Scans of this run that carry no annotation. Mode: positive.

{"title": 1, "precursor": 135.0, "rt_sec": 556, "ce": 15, "peaks": {"88.0": 36, "105.0": 100}}

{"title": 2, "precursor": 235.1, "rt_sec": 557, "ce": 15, "peaks": {"59.9": 56, "60.6": 67, "64.7": 81, "87.5": 49, "96.9": 49, "98.7": 49, "117.0": 49, "127.9": 63, "139.2": 49, "139.6": 54, "139.6": 73, "157.0": 53, "157.3": 69, "169.8": 66, "188.7": 83, "189.9": 100, "219.0": 76, "231.7": 49}}

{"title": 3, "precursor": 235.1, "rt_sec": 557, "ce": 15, "peaks": {"65.3": 25, "79.5": 17, "81.8": 29, "85.0": 19, "103.7": 24, "105.0": 72, "123.0": 37, "138.9": 100, "144.4": 81, "156.1": 25, "157.0": 58, "165.0": 18, "205.0": 20, "208.1": 27, "211.2": 38, "233.3": 21, "235.1": 18, "235.1": 35}}

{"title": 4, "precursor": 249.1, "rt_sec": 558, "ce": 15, "peaks": {"77.8": 55, "88.1": 39, "89.0": 57, "89.9": 41, "103.7": 100, "113.8": 39, "128.1": 46, "147.2": 40, "156.6": 38, "161.7": 41, "168.6": 35, "170.9": 49, "173.4": 70, "177.2": 43, "185.5": 37, "199.2": 61, "201.8": 35, "222.9": 37}}

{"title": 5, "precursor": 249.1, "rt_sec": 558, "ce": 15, "peaks": {"66.3": 41, "86.2": 57, "118.1": 50, "124.2": 62, "131.0": 89, "143.6": 51, "149.2": 51, "183.1": 51, "200.8": 100, "218.2": 41, "230.8": 41, "249.1": 41}}

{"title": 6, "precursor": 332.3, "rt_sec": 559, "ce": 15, "peaks": {"87.1": 5, "91.1": 20, "138.9": 26, "139.9": 4, "163.0": 15, "191.0": 8, "191.0": 8, "195.0": 5, "203.0": 5, "216.9": 9, "219.0": 5, "219.0": 7, "240.3": 46, "241.3": 5, "241.3": 5, "261.1": 8, "305.9": 5, "332.3": 100}}

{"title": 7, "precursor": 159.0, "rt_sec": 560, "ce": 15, "peaks": {"60.8": 64, "77.6": 96, "78.1": 92, "79.0": 54, "87.0": 61, "87.0": 70, "102.0": 64, "113.0": 100, "117.0": 93, "131.0": 71, "132.5": 54}}

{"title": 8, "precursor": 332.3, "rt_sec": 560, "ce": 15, "peaks": {"91.1": 48, "123.0": 19, "138.9": 40, "163.0": 9, "165.0": 12, "165.1": 9, "181.0": 9, "201.0": 14, "219.0": 12, "240.3": 73, "240.3": 36, "241.3": 9, "261.1": 13, "276.3": 7, "280.1": 7, "328.3": 10, "332.3": 21, "332.3": 100}}

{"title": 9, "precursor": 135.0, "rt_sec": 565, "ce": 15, "peaks": {"52.6": 61, "57.2": 64, "58.7": 100, "62.1": 77, "65.8": 57, "66.0": 62, "72.3": 73, "77.5": 52, "80.0": 50, "85.2": 66, "90.7": 75, "102.6": 84, "108.8": 71, "115.6": 48, "115.9": 54, "117.9": 55, "118.0": 54, "118.4": 73}}

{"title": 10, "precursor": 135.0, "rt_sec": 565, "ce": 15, "peaks": {"51.8": 38, "54.2": 31, "65.0": 36, "69.1": 84, "69.2": 33, "71.7": 56, "96.5": 47, "96.8": 64, "97.3": 55, "103.5": 49, "105.0": 100, "116.7": 40}}

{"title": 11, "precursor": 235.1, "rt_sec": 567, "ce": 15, "peaks": {"50.1": 77, "53.2": 65, "56.1": 77, "97.7": 47, "110.9": 100, "124.0": 64, "138.9": 48, "140.9": 44, "148.8": 50, "151.3": 55, "157.0": 61, "158.0": 44, "162.1": 45, "168.1": 61, "200.4": 50, "204.3": 68, "215.5": 45, "235.1": 47}}

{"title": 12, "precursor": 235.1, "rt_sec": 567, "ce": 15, "peaks": {"77.4": 42, "79.0": 28, "120.9": 23, "123.0": 26, "131.7": 19, "138.9": 23, "149.0": 55, "151.0": 23, "157.0": 38, "161.1": 20, "165.0": 35, "178.1": 18, "191.0": 23, "195.0": 18, "209.6": 19, "219.1": 64, "235.1": 100, "235.1": 24}}

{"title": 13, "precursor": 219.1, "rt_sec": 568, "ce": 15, "peaks": {"51.7": 55, "51.8": 35, "62.7": 44, "67.1": 38, "77.4": 57, "86.0": 66, "107.2": 47, "108.1": 38, "109.0": 52, "133.9": 41, "135.2": 36, "146.1": 41, "148.2": 38, "160.3": 41, "183.1": 100, "200.0": 39, "208.2": 43, "208.6": 50}}

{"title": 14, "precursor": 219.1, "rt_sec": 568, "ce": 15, "peaks": {"50.2": 67, "58.3": 40, "60.6": 32, "66.3": 38, "87.7": 100, "109.0": 36, "117.0": 42, "127.0": 42, "128.0": 53, "130.0": 40, "130.3": 35, "135.0": 43, "136.9": 40, "165.1": 92, "179.8": 35, "183.1": 56, "183.1": 89, "190.6": 50}}

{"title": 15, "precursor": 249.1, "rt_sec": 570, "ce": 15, "peaks": {"144.8": 100}}

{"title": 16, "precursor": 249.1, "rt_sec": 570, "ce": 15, "peaks": {"97.0": 27, "153.0": 100, "174.1": 31, "175.1": 34}}

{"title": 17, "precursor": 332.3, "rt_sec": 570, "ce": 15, "peaks": {"91.1": 11, "92.1": 8, "123.0": 6, "139.0": 8, "141.0": 3, "163.0": 3, "165.0": 3, "183.0": 3, "203.0": 4, "203.0": 5, "219.0": 6, "240.3": 39, "241.3": 13, "241.8": 3, "261.1": 3, "284.8": 8, "301.2": 3, "332.3": 100}}

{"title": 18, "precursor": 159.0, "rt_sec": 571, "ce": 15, "peaks": {"64.2": 65, "87.0": 43, "101.0": 48, "103.0": 43, "104.0": 100, "111.9": 43, "129.0": 83, "131.0": 54, "159.0": 63}}

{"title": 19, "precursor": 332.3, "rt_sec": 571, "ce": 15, "peaks": {"91.1": 26, "119.1": 4, "123.0": 10, "139.0": 20, "163.0": 21, "177.0": 4, "198.9": 5, "201.0": 9, "215.0": 4, "219.0": 4, "219.0": 7, "219.8": 4, "240.3": 59, "241.3": 14, "251.0": 7, "261.1": 4, "293.1": 6, "332.3": 100}}

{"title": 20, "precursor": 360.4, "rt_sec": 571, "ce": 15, "peaks": {"50.2": 33, "82.2": 47, "91.1": 31, "123.7": 44, "130.8": 38, "146.8": 100, "158.9": 28, "163.1": 41, "176.7": 32, "182.0": 30, "195.3": 29, "202.1": 37, "226.2": 30, "236.3": 29, "268.3": 71, "273.0": 45, "287.5": 36, "360.4": 85}}

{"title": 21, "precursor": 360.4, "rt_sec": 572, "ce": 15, "peaks": {"86.1": 25, "135.0": 20, "183.0": 19, "197.6": 20, "228.2": 18, "249.0": 23, "261.5": 30, "268.3": 43, "268.3": 55, "269.3": 43, "275.1": 23, "279.1": 37, "286.3": 23, "300.0": 22, "342.1": 24, "352.3": 46, "360.3": 84, "360.4": 100}}

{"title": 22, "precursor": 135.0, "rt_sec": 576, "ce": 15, "peaks": {"54.3": 52, "58.8": 37, "64.5": 33, "71.9": 34, "76.1": 37, "80.7": 100, "80.8": 46, "89.4": 46, "92.2": 82, "101.3": 72, "102.9": 45, "106.5": 36, "110.6": 32, "113.0": 37, "114.0": 37, "117.2": 51, "121.3": 57, "126.0": 54}}

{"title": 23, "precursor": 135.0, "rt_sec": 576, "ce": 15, "peaks": {"79.1": 72, "90.3": 70, "106.1": 65, "107.4": 100}}

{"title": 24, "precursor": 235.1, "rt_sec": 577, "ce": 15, "peaks": {"52.3": 45, "58.3": 35, "63.5": 75, "72.3": 42, "79.0": 46, "82.3": 95, "102.2": 41, "103.4": 38, "118.1": 49, "130.6": 50, "132.1": 37, "135.1": 42, "138.9": 100, "192.4": 40, "200.6": 66, "216.0": 71, "217.0": 46, "235.1": 81}}

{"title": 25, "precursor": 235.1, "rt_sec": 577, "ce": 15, "peaks": {"73.6": 44, "77.3": 44, "84.1": 98, "85.1": 41, "117.0": 53, "124.5": 44, "138.9": 57, "139.0": 100, "141.0": 47, "143.3": 62, "159.0": 41, "174.5": 77, "175.0": 44, "179.1": 44, "181.7": 47, "190.0": 65, "201.5": 71, "225.3": 50}}

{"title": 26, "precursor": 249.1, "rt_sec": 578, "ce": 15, "peaks": {"50.7": 46, "63.6": 40, "69.5": 41, "73.8": 54, "97.6": 35, "111.2": 31, "116.8": 29, "138.7": 63, "142.7": 29, "145.1": 42, "170.3": 36, "177.3": 38, "183.2": 100, "184.4": 39, "185.1": 38, "201.8": 30, "202.4": 35, "249.1": 55}}

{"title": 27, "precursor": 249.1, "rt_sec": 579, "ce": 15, "peaks": {"64.1": 28, "68.4": 48, "77.3": 75, "114.9": 28, "123.0": 62, "129.0": 40, "130.3": 43, "157.0": 25, "159.5": 40, "168.4": 83, "176.0": 50, "177.6": 26, "180.6": 47, "204.2": 100, "204.6": 30, "217.2": 42, "227.6": 92, "249.1": 42}}

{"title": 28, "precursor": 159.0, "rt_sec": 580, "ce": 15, "peaks": {"51.1": 67, "56.7": 57, "66.2": 92, "69.8": 53, "71.2": 92, "81.8": 65, "83.7": 85, "91.2": 83, "96.7": 53, "103.0": 65, "107.9": 58, "111.0": 55, "115.0": 58, "131.4": 52, "139.9": 55, "150.6": 100, "150.7": 83, "152.0": 65}}

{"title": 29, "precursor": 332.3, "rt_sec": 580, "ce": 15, "peaks": {"75.9": 6, "91.1": 27, "138.9": 24, "147.9": 6, "165.0": 7, "173.1": 7, "191.0": 13, "196.2": 8, "201.0": 16, "217.0": 6, "219.0": 18, "221.0": 9, "240.3": 53, "241.3": 13, "243.9": 7, "259.0": 6, "261.1": 9, "332.3": 100}}

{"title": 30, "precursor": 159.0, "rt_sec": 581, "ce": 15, "peaks": {"55.5": 61, "85.0": 99, "104.1": 100, "129.5": 48, "159.0": 45}}

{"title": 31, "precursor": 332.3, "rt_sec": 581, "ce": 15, "peaks": {"91.1": 26, "92.1": 7, "138.9": 28, "139.2": 4, "159.0": 6, "163.0": 7, "165.0": 7, "169.0": 5, "195.0": 9, "205.0": 4, "217.0": 8, "219.0": 19, "240.3": 88, "241.3": 10, "241.3": 5, "261.1": 15, "272.9": 6, "332.3": 100}}

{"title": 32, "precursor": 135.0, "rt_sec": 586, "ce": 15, "peaks": {"54.9": 28, "56.1": 40, "63.0": 23, "65.1": 20, "71.6": 40, "75.6": 74, "87.4": 26, "88.2": 19, "91.8": 39, "93.6": 28, "106.1": 25, "109.8": 34, "120.3": 27, "121.3": 20, "124.5": 18, "125.1": 100, "129.9": 29, "134.9": 30}}

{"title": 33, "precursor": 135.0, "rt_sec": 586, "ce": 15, "peaks": {"51.5": 37, "59.8": 55, "69.6": 100, "79.0": 58, "95.8": 47, "107.0": 69}}

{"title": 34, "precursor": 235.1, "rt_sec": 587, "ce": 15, "peaks": {"50.7": 77, "50.9": 63, "54.8": 83, "96.8": 63, "103.5": 83, "111.2": 93, "113.0": 94, "117.0": 84, "119.8": 70, "120.5": 61, "122.0": 67, "138.9": 69, "142.7": 64, "156.1": 100, "178.1": 83, "195.0": 96, "227.8": 61, "230.5": 100}}

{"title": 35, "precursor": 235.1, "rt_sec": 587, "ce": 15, "peaks": {"78.0": 30, "79.0": 63, "82.2": 25, "113.1": 20, "120.9": 22, "123.0": 25, "138.9": 46, "139.1": 22, "148.5": 53, "159.0": 100, "161.0": 22, "163.3": 26, "178.1": 41, "193.5": 22, "197.0": 27, "203.8": 55, "205.2": 38, "235.1": 83}}

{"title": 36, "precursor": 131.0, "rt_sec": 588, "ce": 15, "peaks": {"56.5": 53, "65.5": 49, "69.5": 62, "72.5": 65, "77.8": 42, "79.0": 47, "79.7": 34, "88.8": 28, "89.3": 45, "95.5": 43, "99.7": 28, "104.7": 30, "107.5": 58, "114.0": 47, "115.8": 100, "120.2": 26, "124.9": 37, "129.0": 32}}

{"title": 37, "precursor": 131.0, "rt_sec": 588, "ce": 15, "peaks": {"70.2": 100, "74.3": 48, "87.0": 58, "105.0": 100}}

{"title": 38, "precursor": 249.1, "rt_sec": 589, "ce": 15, "peaks": {"62.9": 47, "76.0": 100, "79.1": 62, "81.1": 52, "99.4": 63, "101.1": 53, "102.3": 86, "105.3": 59, "117.6": 61, "133.9": 56, "134.8": 65, "136.4": 70, "163.0": 56, "169.3": 71, "198.0": 54, "200.6": 71, "209.0": 53, "215.0": 58}}

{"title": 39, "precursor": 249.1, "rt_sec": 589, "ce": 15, "peaks": {"52.6": 32, "79.0": 100, "86.7": 38, "97.3": 32, "101.2": 52, "106.3": 38, "134.7": 75, "136.1": 32, "140.6": 32, "178.1": 57, "190.7": 48, "192.4": 72, "208.7": 38, "211.6": 55, "218.3": 35, "224.6": 32, "230.1": 38, "230.2": 52}}

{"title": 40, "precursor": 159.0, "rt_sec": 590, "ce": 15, "peaks": {"54.6": 100, "56.1": 34, "58.3": 50, "67.4": 35, "71.7": 42, "74.6": 43, "74.7": 36, "81.6": 44, "88.9": 36, "98.0": 36, "102.6": 36, "104.6": 35, "111.0": 52, "117.0": 40, "120.2": 56, "120.4": 44, "131.0": 36, "133.6": 83}}

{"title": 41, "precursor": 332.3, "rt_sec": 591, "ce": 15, "peaks": {"91.1": 20, "103.0": 6, "117.0": 5, "123.0": 6, "138.9": 17, "139.9": 6, "157.0": 14, "163.0": 7, "175.0": 5, "178.0": 9, "191.0": 5, "219.0": 5, "221.0": 5, "240.3": 90, "241.3": 8, "261.1": 8, "317.9": 5, "332.3": 100}}

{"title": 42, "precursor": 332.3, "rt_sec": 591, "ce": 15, "peaks": {"91.1": 26, "113.0": 5, "123.0": 8, "138.9": 35, "139.0": 8, "141.0": 6, "157.0": 6, "159.0": 4, "159.0": 4, "163.0": 26, "195.0": 10, "201.0": 7, "219.0": 10, "240.3": 39, "241.3": 15, "261.1": 6, "265.1": 6, "332.3": 100}}

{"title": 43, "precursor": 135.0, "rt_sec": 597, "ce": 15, "peaks": {"135.0": 100}}

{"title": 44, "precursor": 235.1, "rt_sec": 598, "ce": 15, "peaks": {"56.3": 36, "66.0": 41, "80.8": 46, "84.7": 56, "99.0": 35, "138.9": 57, "142.9": 50, "149.0": 37, "177.5": 65, "182.1": 32, "188.9": 31, "194.4": 100, "195.0": 31, "196.7": 40, "205.1": 32, "210.9": 37, "215.4": 37, "221.8": 70}}

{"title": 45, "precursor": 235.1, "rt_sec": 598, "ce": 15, "peaks": {"92.4": 32, "120.9": 40, "124.5": 49, "137.0": 55, "138.9": 100, "147.0": 60, "157.0": 87, "169.0": 45, "171.2": 38, "194.1": 85, "195.3": 81, "197.2": 34, "217.0": 70, "218.2": 51, "218.2": 43, "229.0": 49, "235.1": 77, "235.1": 45}}

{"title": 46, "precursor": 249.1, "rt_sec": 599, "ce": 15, "peaks": {"59.7": 30, "59.9": 91, "62.3": 31, "68.0": 31, "80.3": 53, "114.4": 30, "116.3": 100, "124.7": 42, "146.0": 34, "150.5": 88, "152.5": 30, "155.4": 36, "183.6": 32, "213.2": 31, "224.3": 32, "226.7": 36, "233.7": 47, "236.3": 35}}

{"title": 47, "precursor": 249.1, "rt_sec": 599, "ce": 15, "peaks": {"62.1": 100, "86.3": 50, "112.3": 33, "126.8": 55, "140.0": 45, "141.1": 79, "221.2": 88, "221.3": 83, "233.7": 40, "249.0": 38, "249.1": 48}}

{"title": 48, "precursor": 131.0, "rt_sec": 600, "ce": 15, "peaks": {"52.9": 98, "54.5": 85, "59.2": 40, "66.9": 69, "70.6": 33, "73.6": 65, "76.6": 100, "84.2": 57, "84.6": 78, "86.5": 53, "91.2": 55, "91.7": 36, "93.0": 47, "96.0": 38, "111.1": 62, "113.2": 62, "122.6": 79, "124.6": 34}}

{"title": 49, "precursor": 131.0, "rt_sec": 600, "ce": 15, "peaks": {"51.7": 100, "59.7": 46, "66.2": 49, "110.7": 57}}

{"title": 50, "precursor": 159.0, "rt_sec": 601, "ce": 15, "peaks": {"51.3": 62, "51.7": 49, "52.2": 68, "55.3": 100, "65.1": 53, "67.8": 51, "79.3": 85, "87.0": 98, "87.0": 66, "89.2": 81, "107.7": 47, "109.9": 66, "125.4": 74, "125.5": 94, "128.2": 91, "131.9": 64, "137.4": 55, "159.0": 64}}

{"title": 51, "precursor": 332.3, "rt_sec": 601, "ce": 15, "peaks": {"79.0": 4, "91.1": 31, "92.1": 7, "108.9": 6, "123.0": 6, "138.9": 32, "159.0": 5, "163.0": 11, "185.0": 4, "187.0": 5, "191.0": 11, "201.0": 9, "203.0": 7, "240.3": 56, "241.3": 20, "260.9": 5, "261.1": 10, "332.3": 100}}

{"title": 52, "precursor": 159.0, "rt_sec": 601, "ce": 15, "peaks": {"74.0": 100, "85.0": 64, "87.0": 40, "87.0": 44, "103.0": 44, "117.0": 30, "141.0": 58, "159.0": 66}}

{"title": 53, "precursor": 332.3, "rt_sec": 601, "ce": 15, "peaks": {"91.1": 25, "94.0": 3, "123.0": 6, "124.1": 3, "137.0": 3, "138.9": 35, "157.0": 9, "159.0": 4, "164.0": 3, "165.0": 6, "191.9": 3, "201.0": 7, "219.0": 14, "240.3": 68, "241.3": 10, "261.1": 6, "317.1": 4, "332.3": 100}}

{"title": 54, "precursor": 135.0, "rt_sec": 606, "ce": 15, "peaks": {"53.5": 48, "59.7": 45, "60.3": 49, "61.5": 60, "68.1": 84, "72.8": 44, "75.6": 43, "77.0": 57, "80.2": 94, "97.2": 52, "104.4": 40, "104.5": 40, "107.9": 84, "116.6": 56, "131.4": 62, "131.7": 47, "135.0": 100, "135.4": 65}}

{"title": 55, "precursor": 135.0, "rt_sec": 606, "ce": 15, "peaks": {"52.3": 75, "57.5": 61, "64.2": 81, "72.5": 70, "79.0": 54, "92.2": 93, "94.1": 68, "104.8": 54, "117.6": 100}}

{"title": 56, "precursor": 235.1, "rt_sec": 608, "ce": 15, "peaks": {"55.6": 57, "75.8": 28, "86.4": 42, "114.8": 43, "117.2": 37, "119.6": 45, "124.2": 35, "138.9": 79, "157.0": 72, "179.5": 34, "193.4": 28, "195.8": 30, "200.3": 37, "209.6": 33, "215.9": 36, "228.9": 29, "235.1": 100, "235.1": 31}}

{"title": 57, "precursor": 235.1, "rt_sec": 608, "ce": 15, "peaks": {"62.8": 24, "70.1": 33, "80.2": 28, "89.0": 32, "94.0": 24, "119.2": 20, "134.6": 52, "135.0": 36, "138.9": 34, "165.0": 35, "166.5": 35, "179.1": 26, "183.9": 40, "191.0": 100, "196.0": 25, "196.2": 20, "199.2": 59, "205.5": 20}}

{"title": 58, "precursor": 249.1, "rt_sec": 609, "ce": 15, "peaks": {"68.7": 44, "83.6": 68, "102.0": 48, "107.0": 44, "110.0": 49, "115.1": 76, "117.6": 100, "131.4": 94, "131.9": 52, "138.9": 49, "141.0": 44, "147.0": 49, "147.4": 57, "196.6": 62, "211.0": 44, "215.9": 59, "237.0": 44, "240.2": 64}}

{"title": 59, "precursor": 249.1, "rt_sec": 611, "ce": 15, "peaks": {"156.1": 100, "208.0": 75, "249.1": 41}}

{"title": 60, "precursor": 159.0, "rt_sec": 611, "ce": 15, "peaks": {"50.9": 44, "56.2": 100, "63.9": 67, "73.3": 43, "76.2": 91, "80.2": 79, "85.1": 66, "87.0": 45, "89.2": 48, "98.4": 67, "111.0": 38, "112.9": 45, "115.0": 66, "117.0": 53, "117.4": 64, "123.5": 57, "124.5": 45, "145.0": 90}}

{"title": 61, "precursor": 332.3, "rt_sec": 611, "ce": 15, "peaks": {"91.1": 6, "104.9": 3, "123.0": 11, "138.9": 4, "157.0": 5, "163.0": 3, "166.0": 3, "191.0": 3, "195.0": 4, "199.6": 4, "211.8": 4, "214.9": 5, "240.3": 28, "241.3": 8, "261.1": 9, "268.0": 4, "277.2": 4, "332.3": 100}}

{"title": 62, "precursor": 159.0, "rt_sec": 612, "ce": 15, "peaks": {"71.1": 28, "101.0": 27, "112.0": 36, "113.0": 20, "114.0": 42, "115.0": 17, "117.0": 100, "129.0": 29, "131.0": 21, "141.0": 41, "159.0": 81, "159.0": 33}}

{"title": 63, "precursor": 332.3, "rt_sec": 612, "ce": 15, "peaks": {"91.1": 34, "123.0": 6, "138.9": 21, "141.0": 4, "149.0": 3, "163.0": 14, "177.0": 3, "179.0": 5, "187.0": 3, "195.0": 4, "201.0": 9, "203.0": 4, "217.0": 4, "219.0": 18, "240.3": 21, "241.3": 11, "261.1": 26, "332.3": 100}}

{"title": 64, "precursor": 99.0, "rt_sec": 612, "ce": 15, "peaks": {"55.3": 60, "57.0": 31, "60.5": 42, "61.9": 40, "62.4": 52, "62.9": 40, "65.4": 38, "65.9": 100, "66.4": 39, "69.3": 53, "70.2": 44, "73.3": 37, "78.4": 70, "87.4": 42, "88.1": 33, "88.2": 41, "92.0": 100, "94.2": 56}}

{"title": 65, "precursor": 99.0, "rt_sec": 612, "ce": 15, "peaks": {"81.6": 100}}

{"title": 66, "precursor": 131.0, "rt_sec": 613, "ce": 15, "peaks": {"56.5": 66, "66.9": 56, "75.5": 72, "75.9": 72, "77.3": 76, "77.8": 66, "80.3": 57, "80.8": 92, "86.1": 86, "91.3": 86, "91.5": 68, "91.6": 54, "104.1": 52, "105.8": 76, "106.3": 54, "107.0": 56, "115.9": 58, "124.2": 100}}

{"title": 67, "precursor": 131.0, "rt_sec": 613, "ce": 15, "peaks": {"50.8": 90, "50.8": 100, "84.1": 100}}

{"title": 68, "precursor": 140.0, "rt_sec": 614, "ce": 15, "peaks": {"50.0": 33, "57.8": 75, "60.3": 30, "64.0": 38, "65.2": 72, "73.3": 35, "76.5": 65, "79.4": 52, "83.1": 100, "84.9": 42, "92.5": 70, "99.0": 46, "108.9": 41, "112.5": 32, "116.6": 36, "131.7": 74, "132.8": 59, "133.9": 51}}

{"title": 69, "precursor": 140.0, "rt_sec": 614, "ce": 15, "peaks": {"52.6": 100}}

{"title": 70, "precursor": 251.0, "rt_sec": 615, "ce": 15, "peaks": {"78.4": 63, "84.7": 61, "84.9": 75, "86.9": 68, "105.7": 86, "118.9": 68, "125.7": 89, "138.9": 100, "144.3": 74, "167.3": 61, "190.7": 61, "193.7": 61, "202.1": 72, "223.9": 75, "230.8": 63, "237.2": 61, "238.1": 53, "242.2": 60}}

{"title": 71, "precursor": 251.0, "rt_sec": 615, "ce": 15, "peaks": {"63.2": 30, "71.5": 23, "75.4": 23, "82.3": 100, "82.6": 27, "112.5": 52, "115.1": 39, "134.1": 36, "154.9": 38, "157.0": 26, "165.8": 29, "195.0": 29, "202.1": 24, "212.0": 80, "216.2": 42, "218.2": 36, "219.1": 30, "235.1": 58}}

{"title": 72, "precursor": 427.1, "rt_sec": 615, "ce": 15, "peaks": {"67.9": 48, "109.3": 85, "112.7": 47, "113.8": 100, "137.7": 63, "137.7": 79, "182.5": 46, "204.7": 49, "205.6": 49, "242.3": 55, "244.0": 45, "244.1": 48, "264.6": 71, "297.0": 54, "300.6": 45, "356.0": 55, "361.0": 49, "383.6": 71}}

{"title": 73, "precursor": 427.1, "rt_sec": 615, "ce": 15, "peaks": {"103.9": 26, "113.1": 24, "141.6": 24, "144.1": 25, "159.0": 23, "220.9": 47, "225.0": 42, "227.5": 59, "243.4": 36, "248.7": 38, "256.9": 49, "261.0": 100, "313.1": 30, "340.3": 36, "346.2": 34, "373.3": 48, "389.8": 61, "390.2": 24}}

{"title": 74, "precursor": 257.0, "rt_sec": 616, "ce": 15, "peaks": {"56.1": 55, "57.9": 58, "63.9": 78, "85.2": 59, "104.3": 67, "106.6": 59, "116.8": 100, "157.0": 81, "197.1": 87, "209.7": 75, "214.4": 58, "216.8": 55, "218.3": 58, "220.4": 54, "225.3": 55, "232.9": 84, "235.7": 58, "242.9": 75}}

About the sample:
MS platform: Waters SYNAPT G2-S
